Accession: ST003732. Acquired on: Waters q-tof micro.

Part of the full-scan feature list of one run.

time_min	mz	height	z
0.60	288.217	1.4e3	-
0.61	362.759	1.4e3	-
0.62	243.183	2.8e3	-
0.62	120.081	3.3e3	-
0.62	193.138	1.4e3	-
0.63	485.358	5.8e3	1
0.63	302.195	1.9e3	-
0.64	250.178	3.6e3	-
0.65	228.196	2.0e3	-
0.65	175.148	1.6e3	-
0.68	149.023	3.8e3	-
0.68	460.269	2.4e3	1
0.69	415.210	4.3e3	1
0.69	471.305	2.5e3	-
0.70	453.167	1.6e3	-
0.70	119.085	1.4e3	-
0.70	768.535	1.6e3	-
0.72	120.084	2.7e3	-
0.74	240.232	2.9e3	1
0.75	381.251	1.9e3	-
0.75	343.296	1.9e3	-
0.76	479.324	1.5e3	-
0.77	478.319	2.7e3	-
0.77	478.325	2.7e3	-
0.78	280.137	2.3e3	1
0.78	200.237	2.6e3	1
0.79	305.303	3.1e3	-
0.79	505.222	2.7e3	1
0.79	452.322	1.1e4	1
0.79	317.196	6.6e3	1
0.79	480.350	1.9e3	-
0.80	435.296	6.7e3	1
0.84	351.245	1.5e3	-
0.84	214.253	4.0e3	-
0.85	526.361	5.1e3	2
0.85	274.275	1.9e3	-
0.85	692.259	3.4e3	1
0.85	654.306	1.7e3	-
0.85	712.358	1.6e3	-
0.85	230.248	1.5e3	-
0.86	670.328	1.1e4	1
0.86	698.357	5.0e3	1
0.86	512.417	2.2e3	1
0.86	691.258	9.3e3	-
0.86	653.302	5.2e3	-
0.86	697.337	1.6e3	-
0.86	468.390	2.3e3	1
0.87	675.284	3.2e3	-
0.87	512.421	1.8e3	-
0.88	372.312	5.4e3	1
0.90	150.027	1.8e3	-
0.90	301.142	6.2e3	-
0.91	268.263	1.9e3	-
0.91	371.328	1.5e3	-
0.93	534.284	1.5e3	1
0.94	448.343	4.6e3	1
0.94	489.228	4.4e3	1
0.95	494.325	1.5e3	1
0.96	474.359	1.8e3	1
0.96	228.269	6.3e3	1
0.97	424.344	5.1e3	1
0.98	441.191	4.6e3	-
0.98	332.331	3.7e3	-
0.98	425.216	4.2e3	1
0.99	403.232	1.5e3	-
1.02	520.339	1.5e3	-
1.03	412.347	1.8e3	-
1.03	185.118	6.8e3	1
1.03	287.223	1.4e3	-
1.03	450.358	3.1e3	-
1.03	309.205	1.8e3	-
1.03	245.174	1.4e3	1
1.04	139.112	1.4e3	-
1.05	288.290	1.8e3	-
1.08	466.330	1.6e3	-
1.09	430.179	1.5e3	-
1.11	732.551	1.8e3	-
1.11	450.359	1.8e3	-
1.12	476.373	3.1e3	1
1.13	688.521	2.3e3	1
1.13	497.345	1.6e3	-
1.13	284.333	3.4e3	-
1.14	298.348	3.3e3	-
1.14	644.495	3.3e3	1
1.15	228.232	4.5e3	-
1.15	430.179	1.5e3	-
1.16	280.098	4.7e3	-
1.16	600.469	3.6e3	1
1.17	430.173	1.4e3	1
1.18	556.442	3.9e3	-
1.19	250.085	1.6e3	-
1.21	512.416	5.0e3	1
1.21	104.107	1.5e3	-
1.21	434.339	2.2e3	-
1.22	522.357	1.1e4	1
1.22	660.291	3.7e3	1
1.22	681.345	5.1e3	-
1.24	695.363	1.2e4	1
1.24	659.289	9.4e3	-
1.24	710.396	3.2e3	1
1.24	639.312	4.8e3	-
1.24	468.389	2.8e3	-
1.24	256.301	5.5e3	1
1.25	452.374	3.1e3	1
1.25	407.337	3.2e3	1
1.25	424.361	1.7e3	1
1.26	434.339	2.1e3	-
1.26	242.285	1.7e3	-
1.29	363.311	3.6e3	1
1.29	480.345	8.4e3	1
1.31	319.286	2.2e3	-
1.33	338.342	1.7e3	1
1.34	506.363	2.0e3	-
1.36	482.361	6.5e3	1
1.36	570.459	1.5e3	-
1.38	330.338	8.0e3	1
1.38	621.313	1.7e3	-
1.38	338.346	1.6e3	-
1.41	897.603	1.6e3	2
1.41	563.664	6.0e3	-
1.41	582.393	3.5e3	2
1.41	545.409	3.4e3	-
1.41	563.802	2.9e3	-
1.41	563.636	2.6e3	-
1.41	1164.792	2.2e3	1
1.41	647.374	1.8e3	1
1.41	867.606	1.8e3	-
1.42	1148.314	3.6e3	-
1.42	301.185	1.8e3	2
1.42	864.099	2.2e3	-
1.42	866.607	3.1e3	-
1.43	104.107	3.0e3	-
1.44	653.388	5.9e3	1
1.45	1149.808	2.6e3	-
1.47	429.376	2.4e3	-
1.48	377.326	1.6e3	-
1.48	428.373	6.1e3	-
1.49	338.343	2.0e3	-
1.51	454.388	1.6e3	-
1.53	628.499	1.4e3	1
1.54	326.307	4.4e3	-
1.54	348.287	1.4e3	-
1.57	436.356	4.2e3	1
1.59	256.263	2.1e3	-
1.59	540.445	1.8e3	-
1.60	363.181	2.2e3	1
1.60	540.451	2.0e3	-
1.60	430.388	7.0e3	-
1.60	550.389	1.7e3	-
1.61	409.312	2.8e3	1
1.62	431.385	1.1e4	1
1.62	266.172	7.0e3	1
1.62	209.155	4.5e3	1
1.62	95.086	2.3e3	-
1.62	81.070	1.6e3	-
1.62	173.133	7.7e3	1
1.62	362.304	3.9e3	1
1.62	163.149	3.8e3	1
1.62	222.181	3.2e3	1
1.62	198.185	1.8e3	-
1.62	244.189	1.6e3	1
1.62	181.159	1.5e3	-
1.62	430.359	1.4e3	-
1.62	193.159	9.1e3	1
1.62	211.169	3.8e3	1
1.62	226.181	3.8e3	-
1.62	210.185	3.4e3	1
1.62	266.151	3.2e3	1
1.62	406.292	3.1e3	1
1.62	191.143	2.8e3	-
1.62	133.101	2.7e3	-
1.62	109.101	2.7e3	-
1.62	209.177	2.3e3	-
1.62	422.265	1.9e3	1
1.62	107.086	1.6e3	-
1.62	119.086	1.5e3	-
1.63	147.117	2.0e3	1
1.63	496.420	1.9e3	1
1.63	149.133	1.9e3	-
1.63	208.170	1.6e3	-
1.63	221.175	8.0e3	-
1.63	237.149	5.8e3	1
1.64	282.280	7.6e3	1
1.65	369.384	5.9e3	1
1.65	482.322	2.6e3	1
1.69	391.342	1.5e3	-
1.72	508.377	7.8e3	-
1.72	237.149	7.9e3	1
1.72	181.159	5.6e3	1
1.72	266.150	2.7e3	-
1.72	209.154	1.5e3	-
1.72	431.384	8.5e3	1
1.72	408.308	7.7e3	1
1.72	163.149	7.3e3	1
1.72	211.170	3.7e3	-
1.72	362.305	3.0e3	-
1.72	222.180	2.6e3	-
1.73	250.178	9.9e3	1
1.73	175.149	9.5e3	1
1.73	193.159	7.2e3	1
